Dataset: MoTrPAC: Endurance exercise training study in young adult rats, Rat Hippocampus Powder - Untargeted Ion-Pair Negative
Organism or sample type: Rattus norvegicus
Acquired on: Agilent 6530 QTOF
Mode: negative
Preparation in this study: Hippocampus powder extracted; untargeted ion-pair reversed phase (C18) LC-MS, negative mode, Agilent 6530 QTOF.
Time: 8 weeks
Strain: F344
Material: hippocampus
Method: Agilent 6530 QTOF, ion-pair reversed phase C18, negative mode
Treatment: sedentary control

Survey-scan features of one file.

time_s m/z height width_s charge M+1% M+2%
577 996.088 1.3e3 4 - - -
577 404.150 1.2e3 7 - - -
577 1191.105 1.2e3 6 1 48 -
577 927.109 1.2e3 8 1 70 -
577 610.057 1.0e3 8 - - -
577 1081.069 9.8e2 8 - - -
578 1183.080 3.1e3 5 1 44 -
578 906.125 1.9e3 6 - - -
578 905.132 1.4e3 12 - - -
578 659.112 1.3e3 8 - - -
578 862.054 1.1e3 6 - - -
578 1177.073 1.1e3 7 - - -
579 382.101 4.1e3 6 1 17 -
579 834.088 3.9e3 5 1 33 -
579 856.071 3.0e3 5 - - -
579 810.051 2.5e3 6 1 53 -
579 1106.071 2.2e3 4 1 32 -
579 1084.089 2.2e3 5 1 38 29
579 961.082 1.8e3 6 - - -
579 878.052 1.5e3 4 - - -
579 709.032 1.3e3 11 - - -
579 832.035 1.2e3 5 - - -
579 497.101 1.0e3 7 - - -
579 1170.213 9.8e2 7 - - -
580 687.051 4.4e3 8 - - -
580 135.030 2.2e3 8 - - -
580 1067.034 1.8e3 6 1 35 -
580 662.047 1.3e3 6 - - -
580 547.003 1.1e3 5 - - -
581 1108.090 3.6e3 7 1 52 23
581 207.015 3.6e3 7 - - -
581 718.040 3.3e3 5 1 30 -
581 1130.075 2.8e3 7 1 50 -
581 672.019 2.2e3 5 - - -
581 990.025 1.9e3 4 - - -
581 639.044 1.6e3 8 - - -
581 939.105 1.5e3 5 1 36 46
581 548.978 1.3e3 7 - - -
581 845.037 1.2e3 6 - - -
581 917.127 1.1e3 7 - - -
581 661.027 1.1e3 11 - - -
581 740.024 1.0e3 7 - - -
582 463.999 2.7e3 5 1 21 -
582 984.043 2.6e3 5 - - -
582 682.128 1.9e3 9 - - -
582 1152.054 1.7e3 5 - - -
582 968.043 1.6e3 6 - - -
582 138.971 1.5e3 7 - - -
582 1054.166 1.4e3 7 - - -
582 325.072 1.2e3 10 - - -
582 694.005 1.1e3 6 - - -
582 679.021 1.0e3 6 - - -
583 962.069 3.1e3 5 1 45 -
583 678.097 3.0e3 7 1 35 -
583 929.006 2.9e3 6 1 43 14
583 801.076 2.1e3 7 1 28 -
583 806.998 1.3e3 9 - - -
583 823.059 1.2e3 6 - - -
583 950.992 1.1e3 6 - - -
584 504.078 2.8e3 7 - - -
584 889.982 1.8e3 6 - - -
584 526.995 1.8e3 8 - - -
585 628.011 1.9e3 5 - - -
585 284.911 1.1e3 5 - - -
585 184.985 1.1e3 8 - - -
586 61.989 3.1e3 11 - - -
586 827.045 2.3e3 6 - - -
586 59.015 1.8e3 14 - - -
586 195.993 1.3e3 5 - - -
586 137.037 1.1e3 5 - - -
587 1185.092 4.5e3 6 1 37 -
587 764.052 3.6e3 8 1 36 22
587 306.077 2.9e3 7 - - -
587 928.058 1.8e3 5 - - -
587 561.966 1.7e3 4 - - -
587 1146.066 1.6e3 5 - - -
587 282.953 1.6e3 7 - - -
587 369.276 1.2e3 7 - - -
588 605.108 3.9e3 5 - - -
588 959.984 2.5e3 4 - - -
588 539.986 1.7e3 5 - - -
588 938.001 1.1e3 4 - - -
589 862.019 4.1e3 6 1 36 -
589 96.961 4.1e3 8 - - -
589 194.928 3.6e3 9 - - -
590 1107.143 4.0e3 5 1 49 -
590 806.049 3.3e3 4 - - -
590 1129.117 2.0e3 6 1 46 -
590 1068.120 1.6e3 4 1 47 -
590 771.076 1.4e3 5 - - -
590 1180.030 1.3e3 5 1 53 -
590 925.999 1.1e3 3 - - -
591 1104.047 2.9e3 6 1 41 -
591 696.144 2.5e3 10 1 33 -
591 768.101 1.8e3 4 - - -
591 847.136 1.5e3 5 - - -
591 1102.083 1.1e3 3 - - -
592 782.016 3.0e3 10 1 36 -
592 798.935 2.6e3 6 - - -
592 1169.096 2.4e3 6 - - -
592 641.209 1.6e3 6 - - -
592 820.916 1.5e3 4 - - -
592 742.992 1.5e3 6 - - -
592 1002.100 1.1e3 7 - - -
593 1062.945 4.0e3 6 1 22 -
593 722.949 2.8e3 8 - - -
593 907.950 1.4e3 4 - - -
593 436.957 1.4e3 7 - - -
593 934.057 1.1e3 9 - - -
593 1135.105 9.7e2 11 - - -
594 1018.980 4.2e3 6 1 27 -
594 720.011 2.9e3 7 1 31 -
594 1143.971 2.7e3 5 - - -
594 807.044 2.6e3 6 1 36 -
594 885.968 2.4e3 7 - - -
594 1147.046 1.7e3 11 - - -
594 685.007 1.4e3 7 - - -
594 545.972 1.3e3 10 - - -
594 1112.032 1.2e3 4 - - -
594 1056.930 1.1e3 4 - - -
595 772.039 3.7e3 7 - - -
595 781.037 2.8e3 10 - - -
595 912.076 2.4e3 7 - - -
595 803.972 1.7e3 7 1 41 -
595 1134.016 1.6e3 6 - - -
595 1021.084 1.6e3 7 - - -
595 706.992 1.5e3 5 - - -
595 345.008 1.4e3 8 - - -
595 736.008 1.4e3 5 - - -
595 973.001 1.2e3 10 - - -
595 830.024 1.1e3 10 - - -
595 1046.984 9.7e2 5 - - -
596 869.048 2.8e3 11 - - -
596 868.070 2.6e3 7 - - -
596 681.072 2.1e3 8 - - -
596 369.001 1.8e3 9 - - -
596 1171.961 1.8e3 10 1 37 -
596 441.042 1.5e3 9 - - -
596 773.084 1.2e3 16 - - -
596 686.049 1.1e3 9 - - -
597 708.996 3.4e3 5 1 31 -
597 769.024 2.5e3 9 - - -
597 530.007 2.5e3 13 - - -
597 1158.005 2.1e3 6 - - -
597 905.961 1.9e3 7 - - -
597 1136.027 1.4e3 6 - - -
597 1108.097 1.2e3 5 - - -
597 730.978 1.2e3 6 - - -
597 831.964 1.2e3 13 - - -
597 594.061 1.1e3 12 - - -
597 739.005 1.1e3 7 - - -
597 1054.979 1.0e3 5 - - -
598 1088.005 4.0e3 6 1 31 -
598 1120.027 3.1e3 6 1 38 -
598 1142.010 2.2e3 6 1 34 -
598 818.010 1.8e3 8 - - -
598 532.983 1.7e3 18 - - -
598 1022.951 1.6e3 5 - - -
598 893.898 1.5e3 6 - - -
598 697.176 1.3e3 5 - - -
598 912.988 1.2e3 10 - - -
598 714.983 1.1e3 6 - - -
598 986.101 1.1e3 5 - - -
598 612.011 9.9e2 19 - - -
599 1109.985 4.2e3 6 - - -
599 1175.036 3.9e3 6 1 38 19
599 891.011 1.7e3 7 1 37 -
599 673.970 1.6e3 8 - - -
599 670.961 1.6e3 9 - - -
599 1131.968 1.4e3 7 - - -
599 682.957 1.3e3 7 - - -
599 674.990 1.3e3 4 - - -
599 642.966 1.1e3 4 - - -
599 1102.021 1.1e3 4 - - -
599 1163.995 9.9e2 6 - - -
600 769.990 3.8e3 6 - - -
600 1197.020 3.0e3 6 1 40 -
600 802.017 2.1e3 6 - - -
600 918.997 1.7e3 14 1 41 -
600 980.929 1.6e3 6 - - -
600 1123.996 1.5e3 4 1 35 -
600 513.006 1.4e3 7 - - -
600 552.997 1.3e3 5 - - -
600 1002.007 1.2e3 4 - - -
601 662.013 2.9e3 5 1 47 -
601 485.101 1.8e3 16 - - -
601 1111.014 1.4e3 8 1 59 -
601 518.086 1.4e3 6 - - -
601 791.976 1.1e3 7 - - -
602 405.029 2.9e3 6 - - -
602 683.216 1.1e3 8 - - -
603 594.002 1.2e3 5 - - -
604 604.105 1.9e3 6 1 48 -
604 674.085 1.7e3 10 1 39 -
604 683.995 1.2e3 7 - - -
604 540.058 1.1e3 18 - - -
605 662.157 1.9e3 7 - - -
606 720.143 2.5e3 8 1 33 -
606 916.213 1.0e3 5 - - -
606 617.958 1.0e3 8 - - -
607 633.126 1.2e3 7 - - -
610 888.346 1.0e3 5 - - -
610 360.086 9.8e2 4 - - -
611 766.107 1.6e3 7 - - -
611 612.146 1.2e3 29 - - -
612 338.989 2.0e3 8 - - -
612 744.932 1.7e3 7 1 28 -
612 744.126 1.6e3 8 - - -
612 1084.926 1.6e3 5 1 36 -
612 1018.982 1.2e3 5 - - -
612 845.984 1.2e3 7 - - -
612 1149.976 1.2e3 7 - - -
612 829.906 1.0e3 5 - - -
613 404.132 3.3e3 6 - - -
613 722.950 2.4e3 7 1 19 21
613 1040.963 2.2e3 6 - - -
613 1062.945 2.2e3 5 - - -
613 867.964 1.5e3 8 1 34 -
613 527.969 1.2e3 17 - - -
613 803.997 1.1e3 7 - - -
613 360.971 1.0e3 10 - - -
613 914.882 9.8e2 7 - - -
614 426.113 1.1e3 8 - - -
614 506.991 1.0e3 10 - - -
615 726.172 2.1e3 7 - - -
615 299.069 1.5e3 6 - - -
615 1102.162 9.9e2 4 - - -
616 217.066 2.9e3 7 - - -
616 435.137 1.8e3 6 - - -
616 762.083 1.4e3 5 - - -
616 734.160 1.4e3 13 - - -
616 689.159 9.8e2 7 - - -
617 611.145 3.6e3 29 - - -
617 762.167 2.3e3 8 1 28 -
617 302.043 1.9e3 6 - - -
617 784.067 1.2e3 6 - - -
618 444.069 1.3e3 7 - - -
618 1071.213 1.2e3 6 - - -
618 130.946 1.2e3 7 - - -
618 466.051 1.2e3 6 - - -
620 909.379 2.2e3 7 1 74 -
621 346.056 1.1e3 28 - - -
621 890.288 9.8e2 10 1 37 -
622 572.218 1.7e3 6 1 60 -
622 683.166 1.5e3 12 - - -
622 711.110 1.4e3 8 1 54 -
622 870.038 1.3e3 11 - - -
622 802.064 1.1e3 8 - - -
622 748.159 1.1e3 5 - - -
622 659.104 1.0e3 4 - - -
622 432.025 1.0e3 10 - - -
623 752.094 3.2e3 8 1 31 -
623 643.079 2.8e3 6 - - -
623 410.043 2.4e3 7 - - -
623 717.085 2.4e3 6 - - -
623 665.065 2.4e3 7 1 30 -
623 1043.157 2.2e3 7 1 69 -
623 637.122 2.0e3 5 - - -
623 689.092 1.7e3 5 1 29 -
623 854.044 1.6e3 11 - - -
623 774.075 1.5e3 5 - - -
623 495.021 1.2e3 5 - - -
623 1013.114 1.0e3 8 - - -
624 1078.167 4.5e3 7 1 45 -
624 941.213 3.9e3 5 1 51 -
624 388.061 3.8e3 7 - - -
624 1158.132 3.3e3 6 1 50 28
624 991.135 2.8e3 7 1 36 -
624 963.196 2.7e3 6 1 46 -
624 1015.160 2.5e3 7 1 34 -
624 1188.444 1.9e3 6 1 72 -
624 1180.114 1.9e3 6 1 57 -
624 998.202 1.6e3 6 - - -
624 1072.180 1.5e3 4 - - -
624 550.109 1.4e3 6 - - -
624 1094.158 1.3e3 6 - - -
624 1037.159 1.2e3 6 - - -
624 271.057 1.2e3 5 - - -
624 840.388 1.2e3 5 - - -
624 1101.152 1.2e3 5 - - -
624 626.145 1.1e3 6 1 36 -
624 985.177 1.1e3 6 - - -
624 862.372 1.0e3 7 - - -
625 667.106 4.1e3 6 1 26 -
625 289.068 4.0e3 5 - - -
625 146.046 3.6e3 5 - - -
625 1056.186 3.6e3 6 1 49 -
625 848.056 3.5e3 9 1 43 -
625 749.114 3.0e3 6 1 27 -
625 730.113 3.0e3 6 1 32 -
625 96.010 2.7e3 5 - - -
625 933.247 2.7e3 6 1 42 -
625 1075.184 2.5e3 6 1 60 -
625 1174.127 2.3e3 6 1 49 -
625 976.220 1.8e3 6 - - -
625 1097.168 1.6e3 6 - - -
625 401.058 1.3e3 9 - - -
625 182.046 1.3e3 6 - - -
625 791.171 1.2e3 8 1 71 -
625 771.098 1.2e3 7 - - -
625 95.348 1.2e3 5 - - -
625 68.494 1.1e3 6 - - -
625 798.341 1.1e3 5 - - -
625 95.157 1.1e3 6 - - -
625 729.080 1.0e3 5 - - -
626 347.048 3.4e3 7 - - -
626 128.036 3.4e3 6 - - -
626 949.213 3.3e3 5 1 35 -
626 68.245 2.9e3 6 - - -
626 68.078 2.9e3 6 - - -
626 68.161 2.8e3 7 - - -
626 727.132 2.6e3 6 - - -
626 68.328 2.4e3 7 - - -
626 95.254 1.8e3 6 - - -
626 823.154 1.6e3 9 1 43 -
626 1196.111 1.4e3 6 - - -
626 1166.460 1.3e3 7 1 64 -
626 809.035 1.3e3 5 - - -
626 768.085 1.1e3 7 - - -
626 97.448 1.1e3 5 - - -
626 806.368 1.0e3 5 - - -
626 70.077 1.0e3 8 - - -
627 68.411 1.7e3 7 - - -
627 812.151 1.2e3 7 - - -
628 1013.178 3.5e3 5 1 40 -
628 1035.162 1.8e3 7 1 51 -
629 1136.192 4.5e3 3 1 50 -
629 403.009 3.8e3 10 - - -
630 237.008 1.6e3 6 - - -
630 854.082 1.5e3 10 1 35 -
630 743.028 1.4e3 10 - - -
630 1180.162 1.3e3 3 - - -
630 1150.178 1.0e3 6 - - -
631 832.102 3.1e3 5 1 33 -
631 709.091 3.0e3 9 1 25 -
631 587.098 2.3e3 8 - - -
631 671.208 1.9e3 8 - - -
631 191.020 1.8e3 8 - - -
631 1172.162 1.4e3 6 - - -
632 991.083 4.2e3 5 1 39 -
632 693.190 2.6e3 5 1 59 -
632 695.283 2.4e3 7 1 42 -
632 854.121 1.9e3 7 - - -
632 1194.143 1.6e3 7 - - -
632 1007.043 1.1e3 9 - - -
633 427.138 4.3e3 7 1 26 -
633 61.989 3.6e3 9 - - -
633 795.261 3.1e3 5 1 51 -
633 569.028 3.0e3 7 - - -
633 830.190 2.5e3 6 1 55 -
633 798.236 2.0e3 6 1 62 -
633 731.072 1.4e3 8 - - -
633 1082.383 1.4e3 4 - - -
633 1022.126 1.3e3 6 - - -
633 1081.382 1.2e3 5 - - -
633 591.143 1.2e3 5 - - -
633 892.121 1.0e3 6 - - -
634 445.060 4.1e3 7 1 34 -
634 509.141 3.1e3 7 1 22 -
634 654.005 2.5e3 7 - - -
634 937.151 2.3e3 5 1 40 -
634 1013.057 2.1e3 6 - - -
634 874.152 1.7e3 7 - - -
634 515.091 1.6e3 9 - - -
634 675.987 1.1e3 8 - - -
634 959.132 1.1e3 7 - - -
634 1129.092 1.0e3 7 - - -
635 512.115 1.9e3 7 - - -
635 738.981 1.1e3 8 - - -
635 760.962 1.1e3 7 - - -
637 685.985 1.5e3 7 1 69 -
638 622.991 3.8e3 7 1 25 -
638 707.968 2.4e3 6 - - -
638 792.947 1.8e3 5 - - -
638 793.102 1.2e3 6 - - -
639 877.923 1.4e3 6 - - -
640 708.124 3.6e3 5 - - -
640 847.138 1.8e3 6 1 39 -
640 686.035 1.8e3 8 - - -
640 543.962 1.2e3 10 - - -
640 708.016 1.2e3 6 - - -
641 665.155 2.8e3 11 1 55 34
641 869.125 1.4e3 9 - - -
641 533.174 1.4e3 9 - - -
642 521.983 3.9e3 11 - - -
642 891.109 3.1e3 6 1 34 -
642 771.071 1.8e3 5 - - -
643 1035.173 1.8e3 7 - - -
643 976.086 1.5e3 6 - - -
643 1061.057 1.0e3 5 - - -
644 828.113 2.1e3 7 1 40 -
644 1057.156 1.4e3 7 1 52 -
645 1013.192 3.7e3 7 1 52 -
645 482.963 1.6e3 9 - - -
645 463.115 1.2e3 7 - - -
647 621.038 3.0e3 8 1 28 -
647 1127.205 1.2e3 4 1 62 -
648 638.030 3.3e3 8 1 31 -
648 826.014 1.4e3 7 - - -
648 1072.110 1.1e3 4 - - -
